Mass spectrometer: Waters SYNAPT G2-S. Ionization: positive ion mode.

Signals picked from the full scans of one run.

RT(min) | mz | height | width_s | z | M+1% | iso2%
0.35 | 341.305 | 1.8e5 | 5 | - | - | -
0.35 | 663.452 | 2.1e4 | 7 | - | - | -
0.35 | 338.342 | 1.9e4 | 5 | - | - | -
0.37 | 699.406 | 6.6e4 | 5 | - | - | -
0.37 | 722.504 | 5.9e4 | 4 | - | - | -
0.37 | 611.353 | 5.8e4 | 9 | - | - | -
0.37 | 313.273 | 5.5e4 | 6 | 1 | 22 | -
0.37 | 701.407 | 1.6e4 | 7 | - | - | -
0.37 | 876.520 | 9.1e3 | 7 | - | - | -
0.39 | 806.565 | 1.8e5 | 4 | 1 | 48 | -
0.39 | 730.535 | 1.5e5 | 4 | - | - | -
0.39 | 756.549 | 1.3e5 | 4 | 1 | 44 | -
0.39 | 780.550 | 8.3e4 | 4 | - | - | -
0.39 | 766.532 | 5.9e4 | 4 | 1 | 50 | -
0.39 | 870.538 | 3.5e4 | 3 | - | - | -
0.39 | 892.550 | 2.8e4 | 6 | - | - | -
0.39 | 936.575 | 2.5e4 | 6 | - | - | -
0.39 | 881.546 | 2.4e4 | 3 | - | - | -
0.39 | 1175.670 | 1.8e4 | 4 | - | - | -
0.39 | 842.502 | 1.7e4 | 3 | - | - | -
0.39 | 848.774 | 1.7e4 | 5 | - | - | -
0.39 | 958.838 | 1.5e4 | 4 | - | - | -
0.39 | 339.289 | 1.5e4 | 7 | - | - | -
0.39 | 820.737 | 1.2e4 | 5 | - | - | -
0.39 | 652.409 | 9.1e3 | 6 | - | - | -
0.41 | 760.582 | 3.1e6 | 4 | 1 | 43 | 12
0.41 | 732.551 | 1.4e6 | 4 | 1 | 42 | 26
0.41 | 758.566 | 9.3e5 | 4 | 1 | 43 | -
0.41 | 703.572 | 8.6e5 | 4 | - | - | -
0.41 | 786.597 | 8.6e5 | 4 | 1 | 44 | -
0.41 | 782.565 | 4.1e5 | 4 | 1 | 45 | -
0.41 | 798.538 | 4.0e5 | 7 | 1 | 44 | 19
0.41 | 784.580 | 3.9e5 | 4 | 1 | 42 | -
0.41 | 706.535 | 3.6e5 | 4 | - | - | -
0.41 | 788.611 | 3.4e5 | 8 | - | - | -
0.41 | 808.580 | 2.4e5 | 4 | 1 | 46 | -
0.41 | 184.074 | 2.0e5 | 4 | - | - | -
0.41 | 770.506 | 1.7e5 | 5 | - | - | -
0.41 | 705.583 | 1.6e5 | 4 | - | - | -
0.41 | 627.532 | 1.3e5 | 5 | - | - | -
0.41 | 796.522 | 1.1e5 | 5 | 1 | 47 | -
0.41 | 824.553 | 1.1e5 | 7 | 1 | 48 | -
0.41 | 834.595 | 1.1e5 | 4 | 1 | 46 | -
0.41 | 577.517 | 8.4e4 | 5 | 1 | 41 | 12
0.41 | 605.547 | 8.1e4 | 4 | 1 | 39 | -
0.41 | 747.571 | 7.9e4 | 4 | - | - | -
0.41 | 603.532 | 7.6e4 | 5 | - | - | -
0.41 | 774.597 | 6.7e4 | 6 | 1 | 42 | -
0.41 | 752.555 | 6.6e4 | 7 | - | - | -
0.41 | 836.611 | 6.3e4 | 4 | - | - | -
0.41 | 701.556 | 6.3e4 | 4 | - | - | -
0.41 | 754.534 | 5.8e4 | 5 | 1 | 44 | -
0.41 | 814.662 | 5.2e4 | 4 | - | - | -
0.41 | 822.536 | 5.0e4 | 6 | - | - | -
0.41 | 846.535 | 3.5e4 | 5 | - | - | -
0.41 | 740.518 | 3.4e4 | 7 | - | - | -
0.41 | 575.501 | 2.7e4 | 7 | - | - | -
0.41 | 719.554 | 2.6e4 | 4 | - | - | -
0.41 | 821.525 | 2.5e4 | 5 | - | - | -
0.41 | 844.523 | 2.4e4 | 4 | - | - | -
0.41 | 549.486 | 1.8e4 | 8 | 1 | 34 | -
0.41 | 369.351 | 1.5e4 | 4 | - | - | -
0.41 | 727.545 | 1.3e4 | 4 | - | - | -
0.41 | 849.580 | 1.2e4 | 6 | - | - | -
0.41 | 793.539 | 8.2e3 | 8 | - | - | -
0.43 | 741.527 | 1.3e5 | 5 | 1 | 53 | -
0.43 | 816.679 | 2.5e4 | 4 | - | - | -
0.46 | 335.109 | 2.3e4 | 17 | - | - | -
0.46 | 843.678 | 1.5e4 | 8 | 1 | 64 | -
0.46 | 845.691 | 1.3e4 | 7 | 1 | 51 | -
0.46 | 829.664 | 1.2e4 | 9 | - | - | -
0.46 | 831.678 | 1.2e4 | 7 | 1 | 44 | -
0.46 | 869.694 | 1.2e4 | 8 | 1 | 62 | -
0.46 | 855.676 | 9.9e3 | 8 | 1 | 43 | -
0.46 | 873.720 | 8.7e3 | 4 | - | - | -
0.46 | 857.693 | 8.3e3 | 13 | 1 | 57 | -
0.46 | 253.026 | 7.9e3 | 14 | - | - | -
0.46 | 803.647 | 7.7e3 | 8 | - | - | -
0.46 | 899.740 | 7.1e3 | 5 | 1 | 64 | -
0.46 | 859.707 | 7.0e3 | 7 | - | - | -
0.46 | 872.711 | 6.9e3 | 8 | - | - | -
0.46 | 523.470 | 6.9e3 | 6 | - | - | -
0.48 | 268.999 | 2.4e4 | 4 | - | - | -
0.48 | 319.136 | 9.8e3 | 15 | - | - | -
0.48 | 897.725 | 7.8e3 | 5 | 1 | 72 | -
0.49 | 191.023 | 3.9e4 | 6 | - | - | -
0.49 | 112.896 | 2.5e4 | 6 | - | - | -
0.49 | 114.893 | 1.1e4 | 6 | - | - | -
0.51 | 731.133 | 5.3e5 | 20 | 1 | 40 | 16
0.51 | 715.159 | 1.1e5 | 18 | 1 | 40 | 11
0.51 | 247.049 | 3.7e4 | 9 | 1 | 9 | -
0.51 | 131.002 | 3.5e4 | 7 | - | - | -
0.51 | 1097.234 | 1.8e4 | 19 | 1 | 66 | 33
0.51 | 457.270 | 1.4e4 | 10 | 1 | 31 | -
0.51 | 1013.667 | 1.0e4 | 7 | 1 | 65 | 28
0.53 | 514.533 | 1.2e5 | 3 | 1 | 40 | -
0.53 | 458.471 | 8.9e4 | 4 | 1 | 35 | -
0.53 | 550.626 | 7.4e4 | 4 | 1 | 39 | -
0.53 | 486.502 | 6.0e4 | 3 | 1 | 39 | -
0.53 | 187.028 | 1.4e4 | 9 | - | - | -
